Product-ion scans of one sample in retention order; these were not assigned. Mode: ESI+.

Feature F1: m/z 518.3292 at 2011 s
146.9829   39%
147.0274   2%
147.9880   3%
176.9933   2%
184.0724   4%
239.2336   2%
257.2477   3%
307.1880   2%
313.2738   34%
313.3212   2%
314.2794   7%
315.2787   3%
320.6628   2%
335.2574   2%
337.2760   2%
415.2165   3%
416.2292   2%
459.1574   1%
459.2484   100%
460.2528   22%
461.2527   5%
518.3244   2%

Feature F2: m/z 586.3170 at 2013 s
144.0099   5%
146.9844   22%
154.1272   6%
180.9657   6%
257.1462   6%
281.1591   7%
307.1636   9%
312.2641   10%
313.2770   15%
314.2761   9%
323.1815   5%
334.2123   7%
339.1743   7%
437.2063   14%
458.2528   6%
459.2490   100%
459.3141   14%
460.2522   18%
518.3159   16%
518.3234   20%
519.3342   8%
543.3254   6%

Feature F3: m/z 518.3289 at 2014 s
92.9805   1%
146.9822   40%
147.9833   2%
176.9902   5%
184.0738   4%
184.1114   1%
239.2325   3%
257.2447   1%
258.2466   1%
289.1421   1%
313.2746   37%
314.2822   10%
337.2728   3%
415.2249   3%
451.2140   2%
458.2952   2%
459.2487   100%
460.2530   22%
461.2582   7%
462.2518   2%
478.3228   2%
518.3245   2%

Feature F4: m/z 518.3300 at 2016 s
146.9827   44%
147.9895   2%
165.1650   2%
176.9917   2%
184.0746   6%
187.1648   2%
203.0061   1%
239.2421   1%
313.2740   38%
314.2803   8%
315.2827   2%
364.7417   1%
415.2236   9%
416.2199   2%
431.1852   1%
446.4583   1%
449.2034   1%
459.2483   100%
460.2538   30%
461.2512   5%
478.3312   2%
518.3250   2%

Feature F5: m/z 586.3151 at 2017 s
101.1199   5%
146.9852   15%
161.1319   4%
201.1205   4%
258.2219   4%
261.1506   4%
269.2227   5%
312.2652   5%
313.2715   10%
313.3312   5%
413.2614   4%
437.2078   10%
439.1971   6%
455.1976   4%
459.2493   100%
459.3105   9%
460.2593   21%
461.2548   6%
465.2431   5%
478.7641   4%
518.3255   14%
519.3310   9%

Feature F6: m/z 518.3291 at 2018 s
137.1362   1%
146.9817   28%
147.9863   1%
173.0234   1%
176.9920   2%
178.0008   1%
184.0736   7%
239.2353   1%
240.9811   1%
313.2752   26%
314.2790   6%
315.2805   2%
335.2515   2%
337.2791   1%
339.2864   1%
415.2219   4%
459.2496   100%
460.2514   22%
461.2557   7%
462.2521   1%
515.2898   1%

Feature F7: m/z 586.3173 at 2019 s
146.9841   10%
157.8698   3%
160.0508   4%
169.1237   4%
191.0777   4%
203.0092   9%
251.0795   4%
262.0796   4%
312.2717   4%
313.2723   8%
314.2769   9%
415.2524   4%
437.2075   6%
438.2122   4%
459.2488   100%
460.2502   29%
460.3281   4%
461.2454   7%
483.2207   4%
503.1996   4%
518.3203   15%
519.3254   7%

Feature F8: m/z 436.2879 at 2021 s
161.0916   24%
180.9658   24%
181.0910   25%
184.9571   22%
192.9545   35%
203.0710   25%
207.1071   29%
208.0198   26%
208.9414   21%
210.9755   21%
235.9182   21%
256.0952   25%
259.0887   22%
259.1143   23%
263.1155   25%
293.1577   21%
303.1153   100%
305.2223   21%
377.1919   22%
399.2191   25%
433.2164   30%
434.2768   22%

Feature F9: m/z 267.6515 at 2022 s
112.0119   25%
112.0266   29%
113.9904   23%
118.9213   58%
123.1187   25%
125.0145   23%
136.9316   66%
147.1746   25%
151.1059   26%
158.0419   30%
161.1016   23%
162.9476   88%
169.0670   24%
172.0689   25%
176.1226   24%
184.0780   100%
185.0733   24%
192.9589   44%
194.1354   23%
210.9735   61%
223.9075   23%
239.8669   26%

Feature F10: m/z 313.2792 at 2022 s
118.9239   39%
121.0210   37%
123.0635   35%
127.0593   41%
136.9350   100%
149.0757   44%
156.9145   40%
162.9469   46%
163.0186   35%
166.0555   56%
179.9721   37%
180.9586   64%
183.0717   46%
184.0736   89%
199.0056   61%
237.9934   46%
256.0182   37%
268.2157   45%
272.9802   45%
295.1947   53%
296.2023   35%
300.0234   37%

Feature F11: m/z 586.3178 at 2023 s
146.9829   12%
173.0983   3%
203.0052   4%
206.0647   4%
221.0427   3%
312.2722   3%
312.2771   4%
313.2752   10%
327.1692   3%
358.2806   3%
359.2377   3%
431.1852   5%
437.2075   5%
438.2046   5%
459.2499   100%
460.2512   28%
461.2546   5%
479.1998   4%
500.1873   3%
518.3215   9%
519.3264   4%
583.2904   4%

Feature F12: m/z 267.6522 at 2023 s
116.9347   46%
118.9192   39%
121.9083   38%
124.9991   44%
136.9340   100%
147.0758   44%
154.9405   38%
155.0694   42%
158.0457   44%
162.9461   68%
163.0205   41%
166.0665   41%
180.9595   67%
184.0742   92%
185.0735   40%
185.1276   42%
192.9581   71%
196.9494   42%
208.1232   40%
210.9717   71%
212.1499   41%
223.0308   42%

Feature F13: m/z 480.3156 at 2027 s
121.1006   11%
123.1191   5%
135.1177   16%
143.1046   4%
149.1336   6%
151.1572   4%
155.0084   4%
163.1502   4%
184.0751   4%
191.1767   6%
209.1023   4%
216.0619   5%
247.2450   5%
265.2537   14%
266.2596   6%
267.1225   4%
293.1745   4%
308.2976   15%
313.2758   4%
339.2910   100%
340.2944   28%
341.2952   5%

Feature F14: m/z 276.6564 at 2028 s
136.9287   92%
158.0472   39%
169.9695   51%
171.9671   48%
175.0709   39%
179.9665   54%
181.9621   48%
184.0755   57%
189.1312   42%
192.9581   86%
194.0034   39%
212.0212   91%
214.0202   50%
222.0133   63%
224.0063   54%
236.0493   83%
254.0640   67%
255.0620   40%
256.0622   51%
263.2434   54%
273.1707   100%
274.1797   46%

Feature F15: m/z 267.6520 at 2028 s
101.9594   30%
139.0355   37%
147.0949   28%
154.9395   27%
162.9440   64%
165.0219   29%
166.0992   29%
180.9898   28%
181.1369   28%
183.8499   27%
184.0750   100%
185.1314   28%
191.0381   32%
192.9557   28%
203.1422   34%
205.1931   32%
210.1036   32%
211.1170   29%
212.1447   32%
228.9730   36%
253.1254   37%
264.1475   28%

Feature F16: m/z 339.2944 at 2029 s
121.0994   30%
127.0526   29%
128.0656   40%
129.0755   42%
135.9254   36%
136.9350   32%
137.0916   29%
137.1079   33%
149.0257   40%
149.1446   30%
158.0374   31%
158.9284   35%
159.9830   50%
160.9747   100%
161.9709   32%
161.9875   34%
164.9989   31%
184.0768   73%
184.9489   30%
229.1095   31%
240.9966   30%
264.2768   50%

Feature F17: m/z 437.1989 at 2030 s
123.0458   47%
125.0011   47%
131.1053   52%
137.0963   47%
143.1094   44%
145.1001   45%
179.1088   45%
180.9550   59%
184.8786   44%
193.9664   43%
204.0894   49%
237.1138   53%
246.8566   44%
261.1345   45%
267.0632   50%
275.2065   50%
288.1135   44%
303.1285   100%
304.1324   55%
375.2538   46%
380.3948   48%
382.2326   45%

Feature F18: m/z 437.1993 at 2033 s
93.0898   35%
113.9733   38%
133.9920   31%
136.0909   38%
137.1569   33%
151.1547   36%
155.0123   35%
180.1855   30%
180.8989   30%
215.0645   30%
225.9203   37%
231.1380   38%
253.1128   33%
259.0854   33%
292.2051   33%
303.1237   56%
304.1339   34%
312.1743   31%
401.1960   31%
433.2516   38%
434.3044   39%
437.1942   100%

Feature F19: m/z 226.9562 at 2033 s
101.9695   49%
113.9415   45%
121.0622   49%
121.1025   94%
134.0748   48%
143.0404   47%
151.0459   100%
151.1488   60%
153.0258   56%
164.9913   60%
166.0545   57%
173.0379   65%
173.1138   65%
174.8264   47%
179.1088   56%
179.9747   60%
186.9594   83%
198.1202   59%
203.0738   47%
203.1361   60%
212.2453   53%
225.0455   64%

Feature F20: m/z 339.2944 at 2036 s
125.0009   81%
125.0322   50%
139.0777   37%
145.1216   40%
153.0527   37%
163.0812   41%
168.0419   34%
183.1011   41%
184.0736   100%
211.0995   67%
213.0948   34%
214.0857   35%
224.1275   34%
229.1075   41%
233.1348   41%
239.1049   37%
252.9481   34%
264.2652   57%
265.1372   58%
275.1437   42%
324.2583   35%
337.1960   45%

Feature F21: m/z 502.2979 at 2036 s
120.9668   22%
135.1178   10%
139.0788   4%
145.9951   9%
158.9660   6%
164.0078   25%
166.1707   5%
184.0737   10%
195.0019   8%
265.2539   7%
318.0616   5%
319.1834   5%
339.2908   100%
339.3586   8%
339.6863   5%
340.2954   21%
379.2915   9%
413.2733   5%
437.1961   5%
441.2433   5%
459.2497   25%
460.2514   5%

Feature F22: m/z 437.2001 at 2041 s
128.9017   21%
160.1265   24%
166.0479   19%
169.0455   19%
179.0690   22%
179.1435   19%
184.8111   20%
194.0773   18%
259.0962   22%
260.1749   17%
261.0416   21%
266.2856   18%
291.1390   19%
295.2040   22%
301.1405   19%
303.1179   30%
304.1129   17%
318.0975   17%
347.1529   18%
433.2668   22%
434.2707   18%
437.1944   100%

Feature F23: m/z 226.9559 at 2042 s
123.0658   32%
123.0812   27%
129.0688   34%
133.0982   31%
141.9368   26%
143.9623   34%
144.0506   22%
145.9220   29%
146.8491   22%
151.0401   100%
151.1109   29%
154.0385   38%
155.0421   34%
156.0589   23%
157.0241   28%
162.1303   30%
166.9847   32%
181.0461   25%
182.9991   29%
203.1363   31%
212.1394   27%
213.1183   24%

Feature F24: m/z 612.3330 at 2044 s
115.9925   9%
123.0922   10%
141.0994   9%
146.9822   100%
229.8917   10%
252.2636   12%
265.2509   10%
265.2864   11%
278.0769   10%
316.2347   10%
319.2206   9%
338.1573   9%
339.2930   50%
340.2998   40%
405.2007   9%
405.9135   9%
485.2686   46%
485.4309   9%
486.2674   17%
487.2634   11%
544.3380   42%
545.3459   12%

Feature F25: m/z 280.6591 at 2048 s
112.0131   31%
119.0845   32%
132.0311   32%
133.0614   31%
133.1027   39%
135.1176   34%
136.9330   39%
147.1192   31%
151.1474   31%
160.9401   33%
162.9448   100%
176.9651   52%
181.0346   34%
184.0757   98%
192.9560   40%
196.0031   34%
203.1815   31%
210.9761   48%
212.0228   67%
224.0071   46%
240.1001   66%
251.1174   33%

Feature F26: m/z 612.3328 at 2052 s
135.0050   13%
146.9815   100%
164.9300   12%
184.0703   14%
204.0100   14%
219.9677   12%
240.1116   12%
264.2702   46%
265.2683   13%
282.3009   15%
318.2392   12%
339.2877   55%
340.2905   13%
341.3091   13%
361.2694   16%
440.7961   12%
482.2162   14%
485.2652   70%
486.2614   15%
544.3268   21%
545.3486   22%
555.3727   12%

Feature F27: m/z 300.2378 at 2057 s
101.1078   20%
136.9312   50%
137.1311   20%
146.0645   25%
149.9494   17%
159.0697   52%
160.0684   18%
172.0760   100%
173.0797   18%
174.9078   17%
179.9186   19%
180.0920   17%
183.1360   17%
186.0890   32%
194.9339   23%
211.1429   17%
214.1116   19%
229.1053   20%
234.8959   17%
238.1220   25%
259.1940   17%
260.2354   20%

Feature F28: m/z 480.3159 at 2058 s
121.1021   2%
135.1175   3%
137.1322   4%
142.0332   2%
149.1324   5%
155.0110   6%
165.1700   2%
173.0227   6%
184.0778   2%
198.0580   4%
216.0665   5%
247.2453   4%
265.2522   5%
308.2963   21%
309.2975   6%
310.2973   2%
321.2802   2%
339.2904   100%
340.2947   23%
341.2957   6%
423.2246   2%
441.2386   2%

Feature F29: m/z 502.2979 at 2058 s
120.9669   8%
145.9996   9%
158.9624   6%
164.0088   8%
176.1041   3%
176.9910   7%
195.0038   43%
339.2897   66%
340.2940   25%
341.3029   4%
361.2727   10%
362.2710   4%
379.2774   8%
380.2816   5%
441.2370   21%
441.3054   5%
442.2434   6%
443.2595   4%
459.2485   100%
460.2501   28%
461.2565   6%
476.2047   3%

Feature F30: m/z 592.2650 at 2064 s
146.9807   22%
158.9810   12%
167.9801   45%
176.9809   12%
221.0927   13%
231.9190   12%
250.9220   12%
291.0166   12%
337.1450   12%
351.1873   14%
389.3032   32%
463.2197   93%
464.2215   35%
464.2580   12%
465.2242   22%
465.2859   13%
523.2919   15%
524.2743   100%
524.3397   12%
525.2755   25%
527.2155   12%
551.2193   13%

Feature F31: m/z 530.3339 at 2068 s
121.0987   11%
131.0821   12%
133.0970   23%
146.9828   16%
166.1400   13%
168.8937   12%
170.0112   13%
196.1770   12%
234.1257   12%
265.2669   12%
278.2000   17%
342.3016   12%
358.3167   19%
377.1764   13%
389.3048   100%
390.3015   17%
422.3189   12%
433.9266   12%
446.2801   20%
463.2190   14%
472.2905   11%
485.2635   15%

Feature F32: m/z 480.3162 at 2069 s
121.1015   1%
125.0002   8%
135.1172   3%
139.1126   2%
151.1497   2%
155.0125   9%
163.1468   2%
166.0642   3%
167.9811   2%
173.0215   5%
184.0746   34%
185.0787   3%
216.0638   2%
247.2439   2%
265.2541   6%
266.2590   2%
308.2946   22%
309.2971   6%
339.2905   100%
340.2932   23%
341.2941   5%
423.2242   3%

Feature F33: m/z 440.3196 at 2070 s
123.0457   20%
124.0197   27%
126.1240   20%
134.0886   19%
136.0575   20%
136.9333   26%
142.0242   18%
142.0551   19%
146.9333   19%
155.0071   32%
155.0309   18%
169.0875   19%
181.0806   28%
193.1612   18%
202.2188   17%
266.2843   100%
267.2896   37%
285.3029   25%
299.2985   18%
321.2184   18%
372.1777   19%
437.2506   30%

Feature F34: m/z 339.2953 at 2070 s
58.0549   84%
118.9253   78%
123.0413   71%
124.9988   64%
135.0805   78%
135.9230   71%
136.9356   82%
143.0712   73%
150.0979   84%
153.0524   65%
161.0990   69%
161.1393   87%
182.0854   69%
184.0732   69%
186.1025   73%
192.9595   84%
237.1044   67%
264.2768   100%
266.1742   78%
273.1519   75%
327.1973   73%
335.1871   78%

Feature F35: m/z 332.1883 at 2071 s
134.0955   8%
143.9955   11%
155.1434   9%
163.9966   10%
167.1024   13%
176.1097   16%
193.0838   9%
194.1158   17%
197.1193   9%
203.1065   10%
233.1408   12%
236.0645   9%
263.1230   11%
277.1328   17%
281.1592   11%
289.1544   16%
292.1505   10%
321.2148   9%
325.2006   9%
328.2592   9%
329.1967   12%
332.1856   100%

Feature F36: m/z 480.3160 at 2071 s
121.1015   4%
123.1167   3%
124.9999   10%
135.1170   5%
149.1338   2%
155.0113   7%
163.1535   2%
166.0616   4%
167.9831   2%
173.0205   4%
184.0744   52%
185.0773   4%
198.0531   2%
216.0636   3%
247.2453   3%
265.2546   6%
308.2959   25%
309.2979   5%
339.2905   100%
340.2926   21%
341.2961   7%
423.2265   4%

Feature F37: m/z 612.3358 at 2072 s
137.0124   5%
138.0564   6%
146.9807   25%
158.9650   7%
184.0952   5%
220.1002   5%
259.1715   6%
264.2688   12%
291.0740   5%
317.2181   6%
319.1973   6%
339.2887   19%
360.9122   5%
371.2716   6%
441.2487   6%
460.3662   5%
463.2162   12%
475.2070   6%
485.2654   100%
486.2676   30%
530.3169   8%
544.3357   25%

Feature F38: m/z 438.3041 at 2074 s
123.0413   3%
141.0756   4%
142.0232   4%
155.0117   22%
164.0780   3%
184.0737   3%
188.1206   3%
193.1169   3%
257.0280   3%
266.0800   5%
266.2854   100%
267.2889   21%
268.2922   10%
274.0661   3%
275.1205   3%
284.2941   22%
285.2960   5%
285.3245   3%
286.3103   4%
300.9915   4%
319.1830   4%
364.2617   6%

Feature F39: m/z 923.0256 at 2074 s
184.0745   30%
190.7945   22%
309.3067   40%
319.9330   24%
339.2880   33%
340.2968   38%
349.2486   22%
359.0409   23%
433.9448   30%
440.3115   46%
451.9420   34%
453.9515   48%
482.3599   70%
483.3603   41%
485.2605   49%
504.3356   26%
544.3321   38%
545.3511   23%
677.9774   100%
678.9756   29%
789.9899   85%
897.5040   23%

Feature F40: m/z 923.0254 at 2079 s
168.8832   14%
173.0691   12%
284.3028   16%
299.9265   14%
339.2899   24%
340.2894   12%
431.0757   12%
453.9380   13%
482.2534   13%
482.3575   78%
483.3656   23%
485.2660   32%
504.3316   12%
505.3422   13%
544.3346   24%
545.3457   12%
565.9639   16%
677.9676   25%
678.0223   12%
678.9807   19%
789.9841   37%
923.0177   100%

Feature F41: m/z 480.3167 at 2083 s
125.0004   33%
142.0257   4%
155.0119   5%
163.1448   5%
165.1266   5%
166.0634   18%
167.9807   11%
168.9815   4%
181.0278   16%
184.0744   100%
185.0786   9%
185.9940   5%
240.1036   19%
265.2510   6%
308.2932   13%
309.2974   6%
339.2889   75%
340.2942   25%
341.3003   10%
421.2089   25%
422.2096   7%
422.2213   5%

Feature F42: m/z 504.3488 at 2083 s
145.9964   8%
146.9834   29%
152.1586   5%
164.9886   6%
176.9940   6%
184.0791   11%
195.0024   23%
339.2917   26%
340.2944   7%
379.2825   7%
401.2275   6%
401.2542   6%
441.2338   9%
443.2517   21%
445.2680   100%
445.3417   9%
446.2751   8%
447.2668   5%
459.2465   69%
460.2520   22%
461.2594   7%
504.3446   5%

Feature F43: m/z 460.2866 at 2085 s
103.0001   4%
120.9666   5%
146.0000   18%
156.9094   4%
176.9932   100%
178.0014   8%
179.0010   4%
192.9596   7%
195.0051   15%
209.1512   4%
216.9171   5%
233.1227   4%
247.1316   4%
254.8270   4%
263.0853   4%
337.2711   19%
338.2784   7%
366.4182   6%
368.2360   4%
399.2273   13%
417.2384   74%
418.2427   31%

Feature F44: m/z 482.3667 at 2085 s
124.9373   10%
125.0007   44%
166.0638   26%
167.9801   50%
181.0264   18%
184.0739   100%
185.0781   10%
228.2353   28%
240.0990   25%
240.1309   8%
241.1069   10%
241.2158   8%
255.2314   15%
256.2661   21%
283.2650   15%
284.2695   10%
308.2939   17%
339.2922   62%
340.2944   19%
421.2095   45%
422.2187   15%
480.3459   16%

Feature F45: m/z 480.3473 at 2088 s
124.9420   9%
125.0008   34%
155.0059   7%
166.0641   26%
167.9803   44%
181.0275   18%
184.0744   100%
185.9921   14%
213.9656   8%
224.1128   7%
228.2321   40%
240.0998   23%
256.2597   9%
283.2629   37%
283.2979   7%
308.2985   8%
339.2904   27%
340.2910   11%
421.2097   74%
422.2081   8%
439.2121   11%
480.3431   20%

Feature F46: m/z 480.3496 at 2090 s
124.9365   20%
125.0004   25%
135.1291   7%
166.0618   19%
167.9803   51%
181.0270   47%
184.0740   100%
185.0738   11%
228.2329   85%
235.1369   8%
240.1008   32%
246.2442   7%
255.2255   8%
257.2706   10%
283.2625   71%
284.2649   10%
308.2913   10%
339.2893   27%
421.2092   87%
422.2072   25%
439.2250   7%
480.3424   45%

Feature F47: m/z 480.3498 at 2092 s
124.9392   10%
125.0003   66%
142.9486   7%
166.0622   28%
167.9803   39%
181.0275   44%
184.0749   100%
185.0749   12%
216.0680   11%
228.2342   43%
229.2364   11%
240.0998   45%
241.1065   7%
246.2417   11%
283.2641   30%
308.2910   7%
339.2910   38%
389.3131   7%
420.3125   9%
421.2087   65%
422.2123   11%
480.3468   26%

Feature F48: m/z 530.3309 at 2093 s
129.1003   21%
133.0985   54%
146.9827   22%
147.0009   21%
161.1268   30%
173.1375   25%
184.0728   32%
195.0077   20%
216.0614   20%
244.2278   100%
245.2353   22%
264.2677   23%
311.2932   36%
312.3037   29%
327.2872   32%
331.2274   23%
342.3211   21%
358.3099   38%
365.3099   37%
389.3045   65%
474.2543   23%
528.4977   39%

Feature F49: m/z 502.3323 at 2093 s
120.9659   9%
146.9780   14%
158.9646   12%
192.9680   9%
195.0007   11%
226.9526   11%
228.2331   16%
229.9308   9%
241.0275   9%
251.9847   9%
339.2877   48%
340.2946   12%
365.1367   9%
365.3083   22%
379.2770   19%
441.2413   10%
443.2519   100%
443.9536   12%
444.2574   25%
445.2674   21%
459.2516   33%
460.2501   10%

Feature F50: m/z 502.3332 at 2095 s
145.9915   9%
146.9780   8%
158.9657   18%
226.9567   12%
237.2333   8%
261.1893   8%
264.2672   11%
300.8903   10%
322.8588   8%
339.2877   21%
340.2914   16%
365.3040   14%
386.3490   8%
399.2350   10%
441.2364   15%
443.2508   100%
443.3381   8%
444.2565   21%
445.2570   13%
445.2846   13%
459.2481   45%
460.2480   11%

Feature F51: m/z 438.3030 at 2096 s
137.0218   4%
137.0427   4%
140.9600   5%
142.0331   4%
155.0102   12%
161.1344   5%
169.1936   4%
173.0509   4%
173.0759   5%
177.9928   4%
187.0886   6%
200.8104   4%
250.2484   4%
266.2849   100%
267.2898   22%
267.3322   6%
268.2917   6%
272.7906   4%
284.2968   25%
285.3009   5%
329.2220   5%
417.3134   5%

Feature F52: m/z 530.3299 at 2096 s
83.9483   43%
131.0879   58%
147.1155   36%
149.1321   36%
158.9735   40%
173.0231   53%
188.0035   36%
198.0501   35%
199.0981   36%
228.2368   66%
229.1950   51%
263.1659   35%
317.1120   36%
358.3067   96%
365.3102   46%
373.1977   36%
389.3028   100%
390.3054   40%
471.2408   44%
473.2561   77%
527.3187   48%
528.5021   43%

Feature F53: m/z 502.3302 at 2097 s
120.9662   16%
146.0261   17%
146.9846   15%
153.0479   14%
158.9644   54%
195.0055   21%
227.9811   13%
301.1781   14%
322.8777   22%
339.2908   31%
341.2959   21%
365.2984   29%
399.2214   15%
440.8920   15%
441.2477   20%
443.2542   100%
443.9367   14%
444.2630   55%
445.2667   21%
459.2490   82%
461.2606   15%
462.2627   15%

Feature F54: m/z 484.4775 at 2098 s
125.0013   13%
166.0604   8%
167.9861   5%
176.8963   4%
181.0250   10%
184.0733   25%
200.2025   100%
201.2050   16%
201.2395   4%
218.2151   6%
228.2349   6%
240.0968   6%
283.2645   8%
309.3054   5%
311.2944   87%
312.2955   20%
339.2896   15%
421.2103   4%
480.3391   8%
481.2455   4%
482.2478   5%
484.4736   21%

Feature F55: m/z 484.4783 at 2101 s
135.1199   8%
166.0593   7%
167.9762   10%
182.0266   11%
184.0750   13%
200.2028   71%
201.2075   18%
216.1926   7%
218.2152   13%
228.2318   9%
240.1017   9%
283.2693   9%
308.2934   11%
311.2957   100%
311.3544   11%
312.2985   23%
339.2935   8%
340.2931   7%
367.1801   9%
421.2097   9%
481.2696   6%
484.4765   11%

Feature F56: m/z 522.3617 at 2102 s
121.0667   4%
125.0025   8%
135.1163   5%
148.0056   4%
155.0114   7%
167.9811   7%
173.0243   5%
177.1584   4%
184.0745   100%
185.0765   10%
186.0829   4%
235.1402   4%
306.1646   4%
336.1895   5%
337.2773   5%
339.2903   28%
339.3367   5%
340.2994   5%
348.3655   4%
352.2902   7%
463.2122   10%
519.3276   5%

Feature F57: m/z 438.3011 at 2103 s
153.0480   8%
155.0073   24%
155.0718   8%
160.0032   9%
193.0731   10%
194.0912   9%
197.1224   9%
201.1270   9%
208.0515   8%
233.1837   10%
252.1585   11%
266.2854   100%
267.2916   21%
284.2964   31%
285.2924   8%
295.0265   8%
299.3489   8%
333.2066   8%
363.2966   9%
364.2731   27%
364.3218   10%
370.1888   9%

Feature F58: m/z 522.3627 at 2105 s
121.1027   5%
125.0010   6%
149.0906   4%
155.0103   6%
173.0238   12%
176.9969   4%
184.0747   100%
185.0781   8%
186.0771   4%
195.0025   4%
224.1308   4%
258.1127   4%
265.2553   5%
266.2557   4%
337.3078   5%
339.2881   33%
340.2946   9%
341.3001   4%
352.2794   4%
463.2200   7%
504.3492   4%
505.3293   4%

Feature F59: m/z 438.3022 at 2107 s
119.9990   5%
129.0551   5%
135.0505   5%
146.0982   5%
155.0119   8%
157.1037   5%
162.1304   5%
179.1019   10%
193.0867   5%
195.0923   5%
219.1221   5%
239.1019   6%
263.2273   5%
265.7722   5%
266.2855   100%
267.2910   17%
267.3264   6%
284.2939   15%
364.4000   5%
377.2060   9%
434.3988   5%
435.2820   7%

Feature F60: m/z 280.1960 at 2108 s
121.1059   7%
136.1318   4%
136.9380   4%
149.1323   4%
153.0479   4%
166.0606   4%
178.1247   7%
182.1004   4%
183.0958   4%
190.0539   4%
192.9574   4%
195.9153   4%
197.0803   4%
224.1283   31%
225.1364   8%
236.0539   6%
242.0132   5%
256.0577   7%
277.0469   4%
277.1743   4%
278.1203   4%
280.1920   100%

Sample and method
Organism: Homo sapiens
MS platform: maXis
Preparation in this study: Sputum collected in liquid nitrogen dewar; extracted with ethyl acetate and methanol; 1 hour HPLC run on maXis QTOF.
Run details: material: sputum; clinical group: cystic fibrosis; method: maXis, HPLC 1 hour
Study: HPLC CF Sputa Ex v St May 2014 maxis
MassIVE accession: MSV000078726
